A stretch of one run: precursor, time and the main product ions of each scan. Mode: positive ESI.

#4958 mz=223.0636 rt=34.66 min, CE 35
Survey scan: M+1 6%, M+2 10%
182.9486:0.06
207.0917:1.00
208.0975:0.19
209.0813:0.10

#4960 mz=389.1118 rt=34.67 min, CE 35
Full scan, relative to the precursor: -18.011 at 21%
166.8540:0.04
223.0854:0.06
281.1976:0.04
297.0589:1.00
325.2190:0.05
326.0919:0.06
370.4387:0.05
371.1544:0.16

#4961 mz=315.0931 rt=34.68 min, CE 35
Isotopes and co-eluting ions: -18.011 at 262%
213.2449:0.05
223.1947:0.07
268.9796:0.12
270.0261:0.11
272.9445:0.13
273.9735:0.34
279.0842:0.05
283.2225:0.05
286.9583:0.07
297.1396:1.00

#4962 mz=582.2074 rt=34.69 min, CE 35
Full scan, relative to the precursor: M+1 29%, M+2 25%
223.0887:0.04
355.0914:0.20
371.0604:1.00
518.8828:0.13

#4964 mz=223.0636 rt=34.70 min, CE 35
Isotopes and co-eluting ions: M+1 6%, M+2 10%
183.0862:0.04
207.1064:1.00
208.1013:0.20
209.0698:0.10

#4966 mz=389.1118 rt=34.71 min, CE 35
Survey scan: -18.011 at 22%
149.0994:0.11
166.9161:0.06
223.1223:0.05
297.0226:1.00
325.0667:0.07
343.0842:0.05
371.2339:0.16

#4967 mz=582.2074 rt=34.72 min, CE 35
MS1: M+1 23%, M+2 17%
223.1105:0.04
355.1409:0.16
371.0452:1.00
518.7906:0.09
563.4583:0.05

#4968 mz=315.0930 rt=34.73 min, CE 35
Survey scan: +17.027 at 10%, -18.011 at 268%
223.0121:0.05
269.0979:0.10
270.1981:0.07
273.1167:0.11
273.9865:0.21
279.2045:0.10
286.9676:0.05
296.2635:0.08
297.0272:1.00
298.0301:0.05
299.0542:0.07

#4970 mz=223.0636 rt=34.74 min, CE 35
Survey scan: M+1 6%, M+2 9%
182.9987:0.05
207.0499:1.00
208.1175:0.19
209.0877:0.08

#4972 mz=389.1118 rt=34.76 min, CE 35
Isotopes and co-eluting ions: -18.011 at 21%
149.1234:0.09
167.1214:0.07
223.1425:0.06
281.1693:0.05
296.9908:1.00
325.3802:0.04
326.3504:0.05
348.0961:0.05
371.1753:0.16

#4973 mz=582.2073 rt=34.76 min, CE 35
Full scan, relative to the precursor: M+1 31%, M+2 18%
355.1282:0.17
371.0188:1.00
518.9446:0.12
536.1745:0.05

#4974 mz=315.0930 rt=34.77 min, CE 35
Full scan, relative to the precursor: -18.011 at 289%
223.0730:0.18
238.9864:0.05
251.1475:0.12
255.2198:0.10
269.1627:0.30
270.1854:0.08
273.8161:0.31
279.1132:0.05
291.7792:0.11
294.0135:0.06
297.1110:1.00

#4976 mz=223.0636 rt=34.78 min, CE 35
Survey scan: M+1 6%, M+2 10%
183.0139:0.06
207.0653:1.00
208.0936:0.19
209.0528:0.09

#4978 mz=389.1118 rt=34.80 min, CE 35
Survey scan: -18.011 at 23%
149.0856:0.10
166.8074:0.04
223.1496:0.06
297.0067:1.00
325.0727:0.07
342.9117:0.05
371.2802:0.15

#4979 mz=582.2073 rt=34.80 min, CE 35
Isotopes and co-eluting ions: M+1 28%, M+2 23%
355.2120:0.21
370.9149:1.00
444.9195:0.04
518.8658:0.15

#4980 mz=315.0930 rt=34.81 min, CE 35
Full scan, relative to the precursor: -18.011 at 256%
268.8358:0.07
273.8065:0.30
297.0688:1.00
302.8057:0.04

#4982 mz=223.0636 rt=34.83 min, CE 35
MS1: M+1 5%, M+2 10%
183.1115:0.05
207.0877:1.00
208.0846:0.20
209.0555:0.10

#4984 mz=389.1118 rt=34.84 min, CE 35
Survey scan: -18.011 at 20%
149.0706:0.12
166.9253:0.06
223.1927:0.07
297.0226:1.00
325.0584:0.12
326.1964:0.05
370.9972:0.16

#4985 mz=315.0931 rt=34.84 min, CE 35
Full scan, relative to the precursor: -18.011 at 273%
223.1314:0.13
269.2225:0.07
270.2860:0.14
272.8922:0.07
273.9271:0.25
279.2775:0.05
292.1154:0.08
296.9922:1.00
297.9196:0.06
298.9254:0.06

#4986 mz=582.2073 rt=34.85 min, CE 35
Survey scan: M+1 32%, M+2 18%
355.1367:0.14
371.0153:1.00
518.9097:0.09

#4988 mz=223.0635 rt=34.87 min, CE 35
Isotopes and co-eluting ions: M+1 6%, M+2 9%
183.0460:0.05
207.1045:1.00
208.1526:0.20
209.0555:0.09

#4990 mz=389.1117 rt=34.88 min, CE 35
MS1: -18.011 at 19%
149.0960:0.09
167.0054:0.06
223.1227:0.05
297.0192:1.00
325.1498:0.15
326.1221:0.07
343.1312:0.08
370.9410:0.23

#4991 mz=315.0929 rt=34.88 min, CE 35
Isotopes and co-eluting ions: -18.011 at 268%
223.0903:0.15
269.0914:0.17
270.1990:0.13
273.3154:0.18
273.9879:0.19
280.8102:0.04
287.1330:0.05
297.1613:1.00
300.3519:0.05

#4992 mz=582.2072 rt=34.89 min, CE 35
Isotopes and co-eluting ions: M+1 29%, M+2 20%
355.1852:0.12
370.9937:1.00

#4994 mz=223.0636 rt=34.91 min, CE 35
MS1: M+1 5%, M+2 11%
182.9878:0.06
207.0792:1.00
208.1158:0.20
209.1084:0.09

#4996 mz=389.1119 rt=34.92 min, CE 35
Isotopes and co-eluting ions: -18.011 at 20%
149.0513:0.08
167.0577:0.09
223.1499:0.05
281.1675:0.04
296.9892:1.00
325.1106:0.20
326.1956:0.05
371.1402:0.19

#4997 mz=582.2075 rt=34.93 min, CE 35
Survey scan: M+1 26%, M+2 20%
355.0514:0.13
370.9634:1.00
518.7154:0.08
536.1608:0.05

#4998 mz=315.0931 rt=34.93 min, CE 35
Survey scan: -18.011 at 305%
222.9516:0.10
269.1538:0.19
273.2179:0.11
273.9443:0.25
278.8006:0.08
296.9892:1.00
297.8415:0.05
298.9248:0.05

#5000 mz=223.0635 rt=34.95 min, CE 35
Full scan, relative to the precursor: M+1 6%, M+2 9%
182.9803:0.06
207.1112:1.00
208.1169:0.19
209.0822:0.09

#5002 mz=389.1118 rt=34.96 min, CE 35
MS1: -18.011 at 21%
149.1516:0.09
166.9867:0.05
223.1254:0.08
297.0261:1.00
325.0746:0.13
326.2452:0.07
371.0689:0.17

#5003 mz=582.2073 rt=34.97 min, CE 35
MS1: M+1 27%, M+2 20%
207.2030:0.05
355.0059:0.18
370.9619:1.00
518.7354:0.13

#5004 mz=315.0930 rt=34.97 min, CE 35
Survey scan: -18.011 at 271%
223.1176:0.04
241.1519:0.05
268.9384:0.18
273.1902:0.07
273.8570:0.30
279.3324:0.04
283.2090:0.04
297.0866:1.00
306.0945:0.08

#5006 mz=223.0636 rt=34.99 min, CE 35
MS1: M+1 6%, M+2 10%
182.9888:0.05
207.0788:1.00
208.0526:0.19
209.0755:0.09

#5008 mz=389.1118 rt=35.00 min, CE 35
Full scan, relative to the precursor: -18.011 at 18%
149.0893:0.14
166.8098:0.05
223.2356:0.05
296.9564:1.00
325.1313:0.11
326.1255:0.06
343.1991:0.04
370.2632:0.05
371.0009:0.18

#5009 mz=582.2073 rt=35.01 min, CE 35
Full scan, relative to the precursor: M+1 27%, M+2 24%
223.1034:0.06
355.1535:0.14
370.9111:1.00
518.5540:0.05
519.1598:0.06

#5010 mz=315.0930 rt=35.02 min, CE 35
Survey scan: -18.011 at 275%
223.0311:0.08
253.2377:0.05
269.1366:0.18
270.1610:0.11
273.0401:0.12
273.9513:0.22
279.0875:0.04
292.0450:0.04
296.9436:1.00
299.0597:0.07

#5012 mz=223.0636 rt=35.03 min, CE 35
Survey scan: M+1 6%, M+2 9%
182.9535:0.06
207.1073:1.00
208.1068:0.18
209.0554:0.10

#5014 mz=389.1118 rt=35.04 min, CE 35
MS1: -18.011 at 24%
133.0342:0.04
149.1459:0.12
166.9363:0.06
223.1731:0.07
296.9847:1.00
325.0788:0.07
326.2094:0.05
343.0330:0.04
371.0776:0.20

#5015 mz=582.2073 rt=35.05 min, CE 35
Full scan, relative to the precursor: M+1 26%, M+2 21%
223.1346:0.05
355.0422:0.17
371.0414:1.00
518.8172:0.14

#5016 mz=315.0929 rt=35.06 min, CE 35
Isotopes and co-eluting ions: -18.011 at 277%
223.1273:0.05
252.8640:0.05
269.0233:0.16
270.1093:0.12
273.0764:0.13
274.0073:0.23
279.1366:0.12
287.2203:0.04
297.1787:1.00
301.0955:0.06
305.6998:0.04

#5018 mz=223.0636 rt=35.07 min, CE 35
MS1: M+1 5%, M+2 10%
183.0631:0.06
207.0890:1.00
208.1375:0.20
209.0641:0.09

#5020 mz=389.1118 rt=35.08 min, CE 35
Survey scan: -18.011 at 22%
149.1190:0.12
167.0134:0.06
223.1726:0.05
296.9068:1.00
325.0835:0.05
371.0635:0.24

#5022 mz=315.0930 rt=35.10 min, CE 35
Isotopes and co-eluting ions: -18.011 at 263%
223.1541:0.15
231.2485:0.04
269.3091:0.06
270.2474:0.06
273.1657:0.05
273.8307:0.43
279.0155:0.08
294.7667:0.04
296.0223:0.11
297.1246:1.00
298.8283:0.05

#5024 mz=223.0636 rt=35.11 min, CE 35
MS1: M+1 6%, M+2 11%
183.0202:0.05
207.0998:1.00
208.1498:0.21
209.0641:0.08

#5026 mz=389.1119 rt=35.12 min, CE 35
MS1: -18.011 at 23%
149.1103:0.12
166.8954:0.08
223.1115:0.06
296.9572:1.00
325.0705:0.12
326.2558:0.05
343.1547:0.04
370.9397:0.23

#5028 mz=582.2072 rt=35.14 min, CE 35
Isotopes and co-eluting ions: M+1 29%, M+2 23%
223.1627:0.05
355.1292:0.21
371.1420:1.00
518.8826:0.14
536.5803:0.04

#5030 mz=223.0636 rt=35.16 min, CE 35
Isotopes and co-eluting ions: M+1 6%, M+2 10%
183.0284:0.05
207.0996:1.00
208.1162:0.20
209.0974:0.09

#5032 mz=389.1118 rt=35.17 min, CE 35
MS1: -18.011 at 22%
149.1037:0.15
166.9591:0.08
223.1611:0.06
281.1520:0.07
296.3164:0.11
296.9965:1.00
343.2258:0.04
370.9922:0.24

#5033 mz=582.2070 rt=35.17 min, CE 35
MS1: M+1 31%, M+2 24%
355.2040:0.19
370.9733:1.00
518.9594:0.14

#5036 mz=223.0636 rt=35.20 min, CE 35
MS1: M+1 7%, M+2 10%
182.9898:0.06
207.1002:1.00
208.1261:0.20
209.0622:0.09

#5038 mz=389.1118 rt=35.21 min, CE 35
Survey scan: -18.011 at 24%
149.0741:0.09
223.2179:0.07
296.9568:1.00
325.0575:0.08
343.0711:0.05
371.0407:0.18

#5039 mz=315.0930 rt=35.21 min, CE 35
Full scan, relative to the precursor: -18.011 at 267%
169.2159:0.05
202.8662:0.06
223.0012:0.16
241.0003:0.04
269.1478:0.21
270.3179:0.07
273.1578:0.13
273.8512:0.41
279.0211:0.08
292.2999:0.05
294.2051:0.11
295.2171:0.08
297.1682:1.00
306.3340:0.06

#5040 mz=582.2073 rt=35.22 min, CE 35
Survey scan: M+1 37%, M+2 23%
223.0841:0.05
355.1341:0.16
370.9448:1.00
518.8575:0.09

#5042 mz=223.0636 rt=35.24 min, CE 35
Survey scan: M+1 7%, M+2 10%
182.9726:0.05
207.1030:1.00
208.1387:0.20
209.0717:0.09

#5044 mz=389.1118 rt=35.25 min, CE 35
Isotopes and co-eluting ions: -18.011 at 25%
149.1540:0.09
166.8049:0.05
223.1656:0.06
296.9564:1.00
325.2001:0.05
371.0223:0.17

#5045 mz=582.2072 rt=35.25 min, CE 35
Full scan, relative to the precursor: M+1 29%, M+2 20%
355.0552:0.17
370.9540:1.00
518.7438:0.11

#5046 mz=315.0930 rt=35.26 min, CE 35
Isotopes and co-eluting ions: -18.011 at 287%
223.0964:0.10
270.2991:0.06
273.8633:0.31
279.0601:0.05
287.1033:0.07
296.9299:1.00
297.7706:0.08
299.1254:0.04
306.0296:0.05

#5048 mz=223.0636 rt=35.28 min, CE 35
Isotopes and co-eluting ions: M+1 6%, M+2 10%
183.0569:0.05
207.0556:1.00
208.0478:0.20
209.1353:0.10

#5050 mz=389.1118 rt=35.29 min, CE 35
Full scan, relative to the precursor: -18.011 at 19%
149.1618:0.12
167.0392:0.05
223.0393:0.08
281.2000:0.05
296.9210:1.00
325.1275:0.07
370.9619:0.22

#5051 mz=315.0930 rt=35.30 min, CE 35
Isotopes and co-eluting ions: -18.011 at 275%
222.8484:0.06
255.0626:0.06
259.1576:0.04
268.9594:0.07
273.8618:0.30
279.2133:0.08
296.9930:1.00
298.0951:0.05
299.1369:0.05

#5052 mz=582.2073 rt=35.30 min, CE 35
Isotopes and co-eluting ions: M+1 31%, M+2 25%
223.2077:0.05
355.0571:0.14
371.0480:1.00
518.8839:0.11

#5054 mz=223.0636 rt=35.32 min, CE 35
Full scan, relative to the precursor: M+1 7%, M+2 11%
183.0610:0.05
207.1398:1.00
208.1131:0.19
209.0819:0.10

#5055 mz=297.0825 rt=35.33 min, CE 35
281.0810:1.00

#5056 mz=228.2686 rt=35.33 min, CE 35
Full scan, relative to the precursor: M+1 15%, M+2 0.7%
85.0891:0.06
95.1217:0.05
175.1143:0.65
187.0360:0.82
193.2090:1.00
210.2015:0.42
211.2572:0.90

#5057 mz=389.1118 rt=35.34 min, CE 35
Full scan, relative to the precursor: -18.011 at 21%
149.0774:0.09
167.0689:0.06
223.1186:0.07
296.9883:1.00
326.0340:0.07
342.9996:0.04
344.0680:0.05
371.1651:0.14

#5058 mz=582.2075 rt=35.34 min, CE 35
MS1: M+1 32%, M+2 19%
223.1466:0.06
355.1176:0.18
370.9875:1.00
518.8471:0.09

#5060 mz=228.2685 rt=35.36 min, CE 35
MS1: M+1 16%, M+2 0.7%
71.0786:0.08
169.1508:0.05
175.2073:0.46
176.1797:0.04
187.0866:1.00
188.0915:0.05
193.2499:0.79
209.1739:0.07
211.1660:0.52
212.1787:0.06

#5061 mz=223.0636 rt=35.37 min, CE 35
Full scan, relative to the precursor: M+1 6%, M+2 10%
207.0890:1.00
209.0181:0.09

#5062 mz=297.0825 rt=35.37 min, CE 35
281.0898:1.00

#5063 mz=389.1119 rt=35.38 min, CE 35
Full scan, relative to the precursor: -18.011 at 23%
132.9505:0.05
149.1110:0.12
166.9193:0.05
223.1780:0.08
281.0654:0.05
296.9714:1.00
325.1613:0.06
342.8659:0.04
370.9753:0.25

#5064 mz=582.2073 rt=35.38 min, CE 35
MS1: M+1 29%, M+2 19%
223.1036:0.04
355.1600:0.16
371.0204:1.00
518.8980:0.08

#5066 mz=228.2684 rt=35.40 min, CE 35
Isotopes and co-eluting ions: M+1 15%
85.0794:0.07
109.1381:0.08
155.0159:0.07
175.1534:0.85
186.1578:0.05
186.9786:1.00
188.0265:0.05
193.1752:0.97
194.2375:0.17
207.1566:0.05
209.2239:0.07
211.1820:0.81
212.1978:0.09

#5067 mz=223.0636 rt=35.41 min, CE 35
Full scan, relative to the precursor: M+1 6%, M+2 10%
207.0756:1.00
209.0382:0.10

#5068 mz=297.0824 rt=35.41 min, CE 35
281.0984:1.00

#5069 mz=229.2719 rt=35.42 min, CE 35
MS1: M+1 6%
71.1028:0.11
173.1266:0.05
186.9755:0.11
187.9752:0.23
201.2185:0.04
211.1706:0.76
212.1676:1.00
220.1706:0.04
220.8040:0.05

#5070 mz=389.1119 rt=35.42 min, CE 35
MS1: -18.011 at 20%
149.1329:0.09
166.8834:0.05
223.1505:0.07
296.9891:1.00
325.0631:0.08
343.2180:0.04
370.3716:0.05
371.1279:0.14

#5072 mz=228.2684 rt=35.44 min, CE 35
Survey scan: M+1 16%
85.0247:0.05
95.0717:0.05
109.0378:0.07
147.0650:0.05
155.0152:0.04
175.1461:0.66
186.9323:0.56
193.1616:1.00
208.8871:0.04
211.2119:0.60
212.1439:0.08

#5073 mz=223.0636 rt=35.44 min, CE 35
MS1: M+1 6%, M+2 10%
207.0674:1.00
209.0397:0.08

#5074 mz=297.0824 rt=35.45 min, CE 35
281.0890:1.00

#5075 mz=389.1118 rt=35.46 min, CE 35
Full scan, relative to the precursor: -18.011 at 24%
149.0371:0.10
166.8886:0.08
223.0874:0.05
281.2166:0.05
296.3043:0.08
296.9353:1.00
325.0987:0.09
343.1260:0.08
344.3138:0.05
370.9836:0.27

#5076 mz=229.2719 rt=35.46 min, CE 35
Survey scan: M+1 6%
187.1334:0.06
188.1146:0.13
194.0670:1.00
211.2211:0.42
212.2493:0.57

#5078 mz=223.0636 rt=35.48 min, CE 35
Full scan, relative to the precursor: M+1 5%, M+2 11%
182.9648:0.05
207.1281:1.00
208.1168:0.18
209.0647:0.08

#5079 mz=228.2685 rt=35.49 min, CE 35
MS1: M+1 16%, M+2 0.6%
109.1277:0.04
186.9142:0.21
193.1911:1.00
210.2066:0.38
211.1677:0.68

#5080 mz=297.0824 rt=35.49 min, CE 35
281.0900:1.00

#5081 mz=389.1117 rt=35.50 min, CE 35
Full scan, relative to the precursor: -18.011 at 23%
135.1488:0.04
149.0680:0.11
166.9064:0.08
223.0206:0.06
281.1162:0.06
296.9569:1.00
325.1931:0.07
343.1857:0.05
371.0204:0.22

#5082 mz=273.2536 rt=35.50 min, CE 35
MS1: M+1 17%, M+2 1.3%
228.2040:1.00
255.0653:0.06

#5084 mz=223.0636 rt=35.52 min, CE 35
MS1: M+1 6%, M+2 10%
182.9809:0.05
207.1035:1.00
208.1425:0.20
209.0725:0.08

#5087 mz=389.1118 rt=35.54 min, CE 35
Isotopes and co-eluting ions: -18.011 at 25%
149.0847:0.11
166.8496:0.06
223.0964:0.04
281.1793:0.05
296.9485:1.00
325.0108:0.09
370.3626:0.05
371.1322:0.21

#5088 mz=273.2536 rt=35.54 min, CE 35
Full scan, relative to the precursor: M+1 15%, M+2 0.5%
228.1867:1.00
255.0713:0.07

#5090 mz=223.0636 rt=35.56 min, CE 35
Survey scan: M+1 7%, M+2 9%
182.9274:0.05
207.0681:1.00
208.0873:0.21
209.0609:0.09

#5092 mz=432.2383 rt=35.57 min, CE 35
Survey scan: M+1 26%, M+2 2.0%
267.1053:0.05
281.1458:0.07
369.2262:0.10
387.1299:1.00

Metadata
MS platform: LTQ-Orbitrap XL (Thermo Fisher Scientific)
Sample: a blank or control run
Dataset: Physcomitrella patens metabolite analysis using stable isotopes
